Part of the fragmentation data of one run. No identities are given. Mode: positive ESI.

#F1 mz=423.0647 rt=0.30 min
    mz 203.0506 intensity 842
    mz 244.0807 intensity 1625
    mz 365.1063 intensity 10000
    mz 366.1110 intensity 1144

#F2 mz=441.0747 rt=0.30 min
    mz 80.9478 intensity 4919
    mz 82.9454 intensity 1707
    mz 85.0308 intensity 410
    mz 96.9227 intensity 1727
    mz 98.9200 intensity 756
    mz 135.0043 intensity 1252
    mz 203.0528 intensity 10000
    mz 204.0551 intensity 972
    mz 225.0357 intensity 786
    mz 259.0792 intensity 4521
    mz 260.0853 intensity 406
    mz 261.0108 intensity 2112
    mz 261.0619 intensity 406
    mz 263.0078 intensity 817
    mz 263.0727 intensity 467
    mz 314.0861 intensity 639
    mz 365.1053 intensity 1305
    mz 366.1015 intensity 467
    mz 439.1444 intensity 864

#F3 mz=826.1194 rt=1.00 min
    mz 188.0706 intensity 2671
    mz 189.0747 intensity 460
    mz 205.0970 intensity 1442
    mz 622.0290 intensity 10000
    mz 623.0312 intensity 1696

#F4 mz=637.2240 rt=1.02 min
    mz 146.0604 intensity 901
    mz 188.0704 intensity 10000
    mz 189.0719 intensity 1594
    mz 205.0958 intensity 2563

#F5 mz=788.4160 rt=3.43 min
    mz 157.1093 intensity 118
    mz 241.1338 intensity 224
    mz 243.1326 intensity 98
    mz 269.1217 intensity 155
    mz 286.1520 intensity 185
    mz 317.0625 intensity 73
    mz 479.1218 intensity 106
    mz 511.2510 intensity 83
    mz 528.2876 intensity 94
    mz 640.2955 intensity 75
    mz 657.3276 intensity 76
    mz 658.3140 intensity 79
    mz 675.3298 intensity 502
    mz 676.3423 intensity 122
    mz 677.3469 intensity 85
    mz 771.3939 intensity 391
    mz 772.3885 intensity 106
    mz 788.4150 intensity 10000

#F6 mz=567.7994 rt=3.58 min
    mz 86.0965 intensity 1882
    mz 110.0721 intensity 3062
    mz 133.0584 intensity 3318
    mz 246.1445 intensity 1913
    mz 266.1248 intensity 3479
    mz 295.0606 intensity 3137
    mz 307.0618 intensity 1531
    mz 323.1468 intensity 1973
    mz 325.0724 intensity 4309
    mz 331.1743 intensity 1632
    mz 337.0699 intensity 2703
    mz 349.0703 intensity 3689
    mz 355.0822 intensity 1572
    mz 355.1630 intensity 2605
    mz 361.0716 intensity 2253
    mz 379.0820 intensity 8936
    mz 380.0869 intensity 2122
    mz 391.0819 intensity 6157
    mz 392.0855 intensity 1595
    mz 408.2346 intensity 2260
    mz 409.0943 intensity 8379
    mz 410.0940 intensity 2576
    mz 421.0934 intensity 1942
    mz 427.1028 intensity 5947
    mz 428.1075 intensity 1531
    mz 433.0890 intensity 3240
    mz 436.2307 intensity 10000
    mz 437.2361 intensity 2104
    mz 439.1045 intensity 1626
    mz 457.0926 intensity 1936
    mz 481.1129 intensity 3389
    mz 493.1119 intensity 1865
    mz 499.1271 intensity 2307
    mz 511.1226 intensity 6274
    mz 512.1270 intensity 2158
    mz 529.1344 intensity 2922

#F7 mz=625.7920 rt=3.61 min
    mz 145.0496 intensity 624
    mz 393.9708 intensity 413
    mz 477.9895 intensity 454
    mz 535.7616 intensity 3108
    mz 536.2619 intensity 1791
    mz 536.7620 intensity 569
    mz 540.0056 intensity 1020
    mz 541.0093 intensity 805
    mz 558.0167 intensity 409
    mz 592.3851 intensity 1321
    mz 593.3889 intensity 558
    mz 616.7877 intensity 6885
    mz 617.2887 intensity 4709
    mz 617.7919 intensity 1903
    mz 618.2922 intensity 473
    mz 622.0283 intensity 5879
    mz 623.0317 intensity 10000
    mz 624.0347 intensity 1669

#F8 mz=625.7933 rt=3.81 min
    mz 145.0486 intensity 437
    mz 477.9921 intensity 478
    mz 535.7619 intensity 1459
    mz 536.2631 intensity 833
    mz 536.7645 intensity 464
    mz 540.0046 intensity 947
    mz 541.0077 intensity 797
    mz 558.0173 intensity 480
    mz 592.3837 intensity 739
    mz 616.7864 intensity 2632
    mz 617.2873 intensity 1957
    mz 617.7891 intensity 710
    mz 622.0283 intensity 5859
    mz 623.0309 intensity 10000
    mz 624.0345 intensity 1740

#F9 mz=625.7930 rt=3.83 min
    mz 477.9882 intensity 486
    mz 535.7614 intensity 635
    mz 536.2616 intensity 413
    mz 540.0049 intensity 984
    mz 541.0064 intensity 906
    mz 558.0145 intensity 414
    mz 616.7867 intensity 1584
    mz 617.2906 intensity 1008
    mz 617.7906 intensity 441
    mz 622.0278 intensity 6509
    mz 623.0322 intensity 10000
    mz 624.0322 intensity 1871

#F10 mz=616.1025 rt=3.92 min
    mz 84.0791 intensity 440
    mz 86.0967 intensity 1234
    mz 102.0569 intensity 653
    mz 110.0689 intensity 531
    mz 129.1012 intensity 1461
    mz 132.1035 intensity 472
    mz 136.0765 intensity 435
    mz 226.1193 intensity 572
    mz 231.1252 intensity 590
    mz 244.0963 intensity 1116
    mz 333.9454 intensity 408
    mz 355.1707 intensity 504
    mz 393.9708 intensity 789
    mz 475.9952 intensity 867
    mz 477.9937 intensity 862
    mz 519.3163 intensity 522
    mz 540.0035 intensity 2214
    mz 549.6379 intensity 467
    mz 549.9745 intensity 458
    mz 550.3179 intensity 427
    mz 558.0132 intensity 998
    mz 582.6694 intensity 490
    mz 613.3412 intensity 10000
    mz 614.3459 intensity 3271

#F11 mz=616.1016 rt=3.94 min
    mz 86.0986 intensity 1204
    mz 110.0710 intensity 1937
    mz 129.1032 intensity 2159
    mz 145.0536 intensity 1283
    mz 183.1483 intensity 1060
    mz 200.1426 intensity 1139
    mz 216.0965 intensity 1715
    mz 226.0811 intensity 1937
    mz 228.1069 intensity 1060
    mz 228.1359 intensity 1544
    mz 244.0913 intensity 1466
    mz 249.0999 intensity 2788
    mz 289.9380 intensity 1400
    mz 327.1685 intensity 1191
    mz 355.1628 intensity 1819
    mz 357.1790 intensity 1283
    mz 358.1378 intensity 1230
    mz 391.9809 intensity 1099
    mz 393.9645 intensity 1610
    mz 413.9733 intensity 1125
    mz 422.2638 intensity 1335
    mz 455.9826 intensity 1519
    mz 477.9886 intensity 2317
    mz 506.9707 intensity 1348
    mz 519.3159 intensity 1414
    mz 539.3180 intensity 1165
    mz 540.0034 intensity 10000
    mz 544.3134 intensity 1583
    mz 549.6414 intensity 1859
    mz 549.9782 intensity 2159
    mz 550.3206 intensity 1741
    mz 558.0152 intensity 2800
    mz 583.0035 intensity 2827
    mz 590.3390 intensity 1583
    mz 613.3412 intensity 9487
    mz 614.3397 intensity 3704

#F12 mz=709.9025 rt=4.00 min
    mz 84.0794 intensity 1295
    mz 86.0969 intensity 1989
    mz 129.1008 intensity 10000
    mz 130.1035 intensity 1305
    mz 159.0924 intensity 1313
    mz 221.1030 intensity 7075
    mz 226.1544 intensity 5200
    mz 230.1482 intensity 2109
    mz 233.1278 intensity 1655
    mz 249.0978 intensity 6782
    mz 250.1037 intensity 1434
    mz 256.1447 intensity 2063
    mz 257.1543 intensity 1610
    mz 261.1221 intensity 1388
    mz 266.1246 intensity 1675
    mz 284.1404 intensity 4275
    mz 349.1617 intensity 1740
    mz 377.1581 intensity 2822
    mz 394.1829 intensity 1675
    mz 397.2269 intensity 1471
    mz 405.7289 intensity 6938
    mz 406.2340 intensity 3599
    mz 455.2931 intensity 1776
    mz 505.2548 intensity 2303
    mz 516.2904 intensity 1647
    mz 545.7843 intensity 1564
    mz 550.3294 intensity 1350
    mz 576.2864 intensity 4561
    mz 605.6703 intensity 1786
    mz 638.3600 intensity 1443
    mz 638.6950 intensity 1350
    mz 676.0533 intensity 3728
    mz 676.3801 intensity 3442
    mz 677.0591 intensity 1804
    mz 707.3237 intensity 1675
    mz 709.9017 intensity 7041

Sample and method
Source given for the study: food metagenome
MS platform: maXis
Extract: ethanol-water (19:1)
Method: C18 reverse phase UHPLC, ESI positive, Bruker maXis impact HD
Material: Pizza_cheese_from_restaurant_or_fast_food_NS_as_to_type_of_crust
Food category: food_source_complex
Setting: solid material, frozen
Study: GFOP - Food - Beverage - Data set 1
Keywords: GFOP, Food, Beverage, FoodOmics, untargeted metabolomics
